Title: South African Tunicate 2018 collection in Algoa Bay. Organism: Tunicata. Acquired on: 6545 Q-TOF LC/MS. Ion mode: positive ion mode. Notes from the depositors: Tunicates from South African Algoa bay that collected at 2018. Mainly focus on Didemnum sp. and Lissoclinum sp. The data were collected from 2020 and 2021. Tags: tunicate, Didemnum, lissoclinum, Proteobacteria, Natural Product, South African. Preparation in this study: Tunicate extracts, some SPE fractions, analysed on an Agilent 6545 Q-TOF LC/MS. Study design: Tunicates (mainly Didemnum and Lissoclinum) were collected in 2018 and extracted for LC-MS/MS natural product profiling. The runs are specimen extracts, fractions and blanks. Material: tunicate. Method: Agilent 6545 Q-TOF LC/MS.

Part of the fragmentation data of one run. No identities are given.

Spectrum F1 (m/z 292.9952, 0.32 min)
Major [>30%]: 214.9810	232.9917	154.9777	172.9883
Minor [<10%]: 136.9668

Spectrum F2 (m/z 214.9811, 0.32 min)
Major [>30%]: 154.9778	172.9884
Moderate [10-30%]: 214.9811
Minor [<10%]: 136.9670	139.9542	157.9647

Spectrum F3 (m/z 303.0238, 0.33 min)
Major [>30%]: 165.0065	225.0099
Moderate [10-30%]: 183.0170	137.0116	146.9957
Minor [<10%]: 155.0222	188.0225

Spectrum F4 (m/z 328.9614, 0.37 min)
Major [>30%]: 268.9582	165.0066
Moderate [10-30%]: 183.0172
Minor [<10%]: 328.9606	146.9957	137.0117	225.0104	250.9476	155.0219

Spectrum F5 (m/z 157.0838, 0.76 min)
Major [>30%]: 79.0214	157.0836

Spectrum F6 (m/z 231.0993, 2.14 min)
Major [>30%]: 231.0988
Minor [<10%]: 187.1051	101.0033	213.1097	86.0966	222.8665	134.0900	138.1104

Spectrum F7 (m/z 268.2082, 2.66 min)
Major [>30%]: 117.0910	251.1853
Moderate [10-30%]: 175.1326	250.2166
Minor [<10%]: 115.0752	90.9767	135.1017	99.0804	233.1749	84.0811	81.0701

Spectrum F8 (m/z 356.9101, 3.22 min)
Major [>30%]: 90.9767	220.9346	288.9219
Minor [<10%]: 158.9638

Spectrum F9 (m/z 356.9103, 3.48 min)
Major [>30%]: 90.9767	220.9346	288.9223
Minor [<10%]: 158.9644	311.1119

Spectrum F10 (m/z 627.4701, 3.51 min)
Major [>30%]: 627.4706	497.3490	157.1085
Moderate [10-30%]: 131.1291	114.1026	585.4495	610.4474	480.3253	438.3011
Minor [<10%]: 471.3681	367.2269	330.2062	455.3276	339.2296	473.1671	269.1577	193.8793	89.0114	533.3728	98.0604	236.7375	356.1251

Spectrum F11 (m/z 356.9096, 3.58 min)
Major [>30%]: 90.9767	220.9346	288.9218
Minor [<10%]: 158.9642

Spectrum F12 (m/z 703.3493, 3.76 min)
Major [>30%]: 645.3898
Moderate [10-30%]: 703.3477	667.3742	178.1227
Minor [<10%]: 314.2134	649.3692	138.0912	541.6609	356.9251	173.2251	512.9468	396.2547	136.1126	367.0665	273.7633	83.9541	102.1060

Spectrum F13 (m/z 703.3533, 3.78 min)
Major [>30%]: 645.3898
Moderate [10-30%]: 703.3499	667.3735	178.1227
Minor [<10%]: 314.2125	190.1231	521.9725	431.9587	138.0910	604.2804	203.2191	210.9438	346.3563	105.8887

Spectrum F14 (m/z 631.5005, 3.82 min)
Major [>30%]: 631.5013	501.3797	131.1294
Moderate [10-30%]: 157.1082	114.1026	442.3304
Minor [<10%]: 484.3551	622.6038	186.7823	371.2563	392.8826	524.9665

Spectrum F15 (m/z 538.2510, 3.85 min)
Major [>30%]: 148.0038	458.2913
Moderate [10-30%]: 120.9661	477.2009	379.2249	164.0084
Minor [<10%]: 520.2441	397.2318	440.2802	91.0541	357.2421	131.0858	95.0859	332.2917	107.0855	538.2562

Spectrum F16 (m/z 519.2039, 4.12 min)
Major [>30%]: 439.2465	142.9386	421.2363
Minor [<10%]: 360.2618

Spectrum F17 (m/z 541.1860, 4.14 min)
Major [>30%]: 421.2360	142.9386	164.9206	541.1850
Minor [<10%]: 523.2626	120.9666	452.9930	474.7764	480.2202	188.0227	298.1360

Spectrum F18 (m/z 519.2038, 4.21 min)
Major [>30%]: 439.2464	142.9386	421.2357
Minor [<10%]: 360.2609

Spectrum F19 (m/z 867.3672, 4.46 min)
Major [>30%]: 453.1674
Moderate [10-30%]: 311.2579	312.2607

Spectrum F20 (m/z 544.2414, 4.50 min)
Major [>30%]: 483.1883	544.2411	167.9797
Moderate [10-30%]: 124.9375	185.9901	184.0734
Minor [<10%]: 142.9479	501.1989	185.0766	104.1069	198.9742	234.9965	186.0786	347.1953

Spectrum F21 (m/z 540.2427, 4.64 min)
Major [>30%]: 479.1868	497.2004	343.1942
Moderate [10-30%]: 540.2474	179.9824	104.1068
Minor [<10%]: 172.9523	210.9673	361.2044	228.9787	197.9835	154.9414	505.9603	434.2669	417.1102	432.4020	211.9095	527.3750	119.0706	161.9717	104.0173

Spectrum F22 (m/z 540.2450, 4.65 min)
Major [>30%]: 479.1871	497.1995	343.1945
Moderate [10-30%]: 179.9824	540.2488	228.9782
Minor [<10%]: 172.9524	104.1070	210.9677	197.9841	423.1615	361.2069	154.9412	91.0539	161.9712

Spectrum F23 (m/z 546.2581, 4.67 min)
Major [>30%]: 546.2565	167.9797	485.2039	124.9375
Moderate [10-30%]: 185.9902	184.0735
Minor [<10%]: 503.2153	142.9480	185.0771	186.0776	198.9744	86.0965	176.9922	349.2112	125.0002	485.1328

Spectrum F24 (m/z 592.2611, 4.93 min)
Major [>30%]: 524.2726
Moderate [10-30%]: 167.9795	463.2198	185.9901	124.9374
Minor [<10%]: 481.2290	271.9711	247.0799	91.9545	153.9204

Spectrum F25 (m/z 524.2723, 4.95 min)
Major [>30%]: 463.2196	524.2723	167.9797
Moderate [10-30%]: 124.9377	435.2177	478.2610
Minor [<10%]: 185.9906	453.2333	481.2299	142.9480	216.9858	184.0728

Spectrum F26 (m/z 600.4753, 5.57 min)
Major [>30%]: 89.0598	133.0860
Moderate [10-30%]: 415.2542	177.1120
Minor [<10%]: 327.2030	221.1385	87.0443	600.4697	109.1015	420.3490	408.8352	290.0164	593.8133

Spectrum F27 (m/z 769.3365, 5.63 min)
Major [>30%]: 769.3384
Moderate [10-30%]: 437.1420	371.1840	184.0737	121.0260	355.1880
Minor [<10%]: 353.1717	293.0822	247.0941	229.1207	150.0655	287.1264	113.9526	403.1561	595.6863	351.3129	438.7821	234.0357	85.0411	357.2059	79.9072	98.0992

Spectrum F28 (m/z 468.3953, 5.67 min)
Major [>30%]: 89.0598	283.1753	133.0859
Moderate [10-30%]: 177.1121
Minor [<10%]: 195.1223	239.1492	425.3030	75.0444

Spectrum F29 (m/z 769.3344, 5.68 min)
Major [>30%]: 769.3381
Moderate [10-30%]: 184.0735	371.1828	437.1392	355.1883	121.0260
Minor [<10%]: 353.1712	86.0966	247.0948	337.1795	357.1997	146.8079	78.9733	491.8681	100.9677	94.0834	112.0445

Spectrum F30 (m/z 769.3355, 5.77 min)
Major [>30%]: 769.3383
Moderate [10-30%]: 371.1856	184.0741	437.1419	355.1872
Minor [<10%]: 353.1727	121.0260	192.0761	293.0835	185.0771	229.1196	403.1552	390.0921
